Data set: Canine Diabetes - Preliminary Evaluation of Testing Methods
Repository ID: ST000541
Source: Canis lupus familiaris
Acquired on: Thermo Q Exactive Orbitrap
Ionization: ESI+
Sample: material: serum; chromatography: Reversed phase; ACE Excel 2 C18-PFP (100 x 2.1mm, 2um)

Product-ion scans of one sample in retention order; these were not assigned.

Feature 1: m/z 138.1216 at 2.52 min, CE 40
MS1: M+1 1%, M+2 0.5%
ProductMz  rel_int
84.959     2
91.113     100

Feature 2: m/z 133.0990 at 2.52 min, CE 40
ProductMz  rel_int
56.548     1
86.097     100
87.100     14
109.725    1

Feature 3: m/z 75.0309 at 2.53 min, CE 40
ProductMz  rel_int
56.050     64
56.965     100
57.034     77
58.029     92
72.937     16

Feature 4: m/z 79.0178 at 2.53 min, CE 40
ProductMz  rel_int
56.965     100
58.505     4
67.510     36
74.976     2
76.515     47
77.017     1
79.018     1

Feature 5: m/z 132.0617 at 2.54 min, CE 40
ProductMz  rel_int
86.096     100

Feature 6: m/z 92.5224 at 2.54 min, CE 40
ProductMz  rel_int
56.965     81
57.034     11
58.961     7
59.961     5
60.958     100
65.027     4
75.026     11
81.000     8
84.960     37
90.020     9
91.010     5

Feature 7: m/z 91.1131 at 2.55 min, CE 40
ProductMz  rel_int
56.965     100
68.012     1
74.975     2
77.017     2
79.018     7
88.023     9
91.113     2

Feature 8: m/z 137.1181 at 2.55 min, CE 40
ProductMz  rel_int
56.943     2
72.937     3
90.110     3
90.948     6
91.113     100
108.958    3

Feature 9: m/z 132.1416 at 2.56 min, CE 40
ProductMz  rel_int
86.096     100
87.100     3

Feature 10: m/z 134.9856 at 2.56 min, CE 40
ProductMz  rel_int
55.935     4
56.965     1
72.937     2
78.997     2
86.097     100
87.100     23
88.097     5
88.103     20
88.952     3
90.948     3
97.008     25
106.963    1
117.946    1
125.002    6
125.961    2

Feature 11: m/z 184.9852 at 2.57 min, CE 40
ProductMz  rel_int
56.965     3
57.935     14
58.943     19
65.962     3
72.937     3
75.945     7
84.960     51
98.961     3
102.956    4
102.970    12
113.964    7
114.066    6
114.956    6
115.964    7
116.972    100
117.979    77
132.967    7
133.974    3
145.992    3
161.969    5
174.985    20

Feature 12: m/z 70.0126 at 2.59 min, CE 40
ProductMz  rel_int
50.953     3
56.965     100
57.065     2
67.510     37

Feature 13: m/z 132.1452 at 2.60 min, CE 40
ProductMz  rel_int
86.096     100
87.100     4

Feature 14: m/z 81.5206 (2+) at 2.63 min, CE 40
ProductMz  rel_int
53.039     1
56.965     100
58.505     5
60.958     12
67.510     36
69.507     8
76.515     45
77.017     1
78.512     9
79.018     2
85.521     5
88.023     1
97.008     1

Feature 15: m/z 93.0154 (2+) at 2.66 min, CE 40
ProductMz  rel_int
56.965     100
58.029     5
60.958     94
67.510     4
69.507     53
75.026     16
76.515     5
78.015     5
78.512     51
81.014     6
84.960     39
87.517     6
90.020     5
102.970    6
121.129    4
124.660    4

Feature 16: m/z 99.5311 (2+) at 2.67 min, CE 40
ProductMz  rel_int
55.018     2
56.965     100
58.029     1
58.505     6
60.987     2
67.510     46
70.013     1
71.049     2
72.044     8
74.975     2
76.515     63
77.013     4
77.017     1
78.997     2
79.018     27
83.013     2
85.521     20
86.018     2
88.023     38
88.525     1
97.008     21
97.029     7

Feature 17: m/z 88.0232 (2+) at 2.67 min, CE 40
ProductMz  rel_int
56.965     100
58.505     5
60.045     3
67.510     36
68.012     1
70.065     2
74.975     3
76.515     48
77.013     2
77.017     1
79.018     9
85.521     10
86.018     2
88.023     10

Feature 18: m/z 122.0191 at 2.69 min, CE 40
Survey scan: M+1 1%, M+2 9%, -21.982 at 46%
ProductMz  rel_int
56.965     22
61.040     18
78.997     4
79.054     2
84.960     100
85.963     1
86.993     1
88.023     1
95.049     1
97.008     20
99.003     4
102.970    27
105.003    7
122.019    43

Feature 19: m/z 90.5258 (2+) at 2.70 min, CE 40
ProductMz  rel_int
56.965     100
58.505     7
67.510     42
74.975     2
76.515     50
79.018     9
85.520     10
88.023     13

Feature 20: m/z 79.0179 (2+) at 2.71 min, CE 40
ProductMz  rel_int
56.965     100
58.505     4
67.510     33
74.975     2
76.515     47
79.018     1
85.521     8
88.023     2
97.008     1

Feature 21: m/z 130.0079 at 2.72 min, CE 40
ProductMz  rel_int
55.054     5
56.965     27
69.034     3
69.070     3
71.049     2
71.929     3
74.023     4
83.049     4
84.044     4
84.081     3
84.960     100
85.028     4
85.065     3
88.953     15
97.008     49
102.970    25
107.001    3
120.023    5
120.032    3
120.981    13
125.011    3
125.960    3

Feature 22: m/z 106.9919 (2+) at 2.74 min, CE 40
ProductMz  rel_int
51.603     2
55.924     3
56.965     14
60.958     13
68.952     4
71.929     3
78.098     3
78.997     5
79.054     17
80.305     2
83.589     3
84.015     3
88.953     30
88.990     3
90.824     2
93.065     3
97.008     100
98.978     3
99.959     2
125.011    4
125.961    4
211.584    3

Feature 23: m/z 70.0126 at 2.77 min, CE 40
ProductMz  rel_int
56.965     100
58.505     3
67.510     51

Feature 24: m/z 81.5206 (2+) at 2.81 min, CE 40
ProductMz  rel_int
53.039     1
56.965     100
58.505     5
60.958     18
67.510     43
69.507     6
74.975     2
76.515     58
78.512     9
79.054     1
85.521     11
88.023     2
97.007     2

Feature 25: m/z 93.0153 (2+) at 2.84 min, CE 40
ProductMz  rel_int
50.873     4
56.965     81
57.034     6
60.502     5
60.958     100
65.856     4
69.247     4
69.507     45
75.026     9
76.515     6
77.186     3
78.512     52
81.014     4
84.960     41
87.517     5
90.020     6
91.010     6
102.970    7
110.382    4

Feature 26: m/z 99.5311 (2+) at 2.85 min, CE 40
ProductMz  rel_int
55.018     1
56.965     100
58.029     1
58.505     9
60.045     1
67.510     47
70.012     4
71.049     2
72.044     9
74.975     2
76.515     57
77.013     3
78.997     1
79.018     26
83.013     2
85.521     15
86.018     3
88.023     33
97.008     13
97.028     2

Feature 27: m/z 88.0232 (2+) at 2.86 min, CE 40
ProductMz  rel_int
56.965     100
58.505     7
60.045     2
67.510     39
70.065     3
74.975     2
76.515     47
77.013     2
79.018     7
85.521     9
86.018     2
88.023     8

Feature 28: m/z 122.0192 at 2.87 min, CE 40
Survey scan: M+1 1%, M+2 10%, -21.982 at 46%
ProductMz  rel_int
56.965     19
61.040     12
71.952     1
78.997     4
79.054     1
84.960     100
85.963     2
86.993     1
93.045     11
95.049     2
97.008     18
99.003     2
102.970    25
105.003    5
122.019    36

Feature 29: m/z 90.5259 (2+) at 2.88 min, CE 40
ProductMz  rel_int
56.965     100
58.505     7
60.958     1
67.510     42
68.012     1
74.976     2
76.515     53
79.018     8
85.521     8
88.023     11
97.029     2

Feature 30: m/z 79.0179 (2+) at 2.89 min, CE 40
ProductMz  rel_int
56.965     100
58.505     6
67.510     35
74.975     2
76.515     48
77.017     1
79.018     1
85.521     7
88.023     3
97.008     2
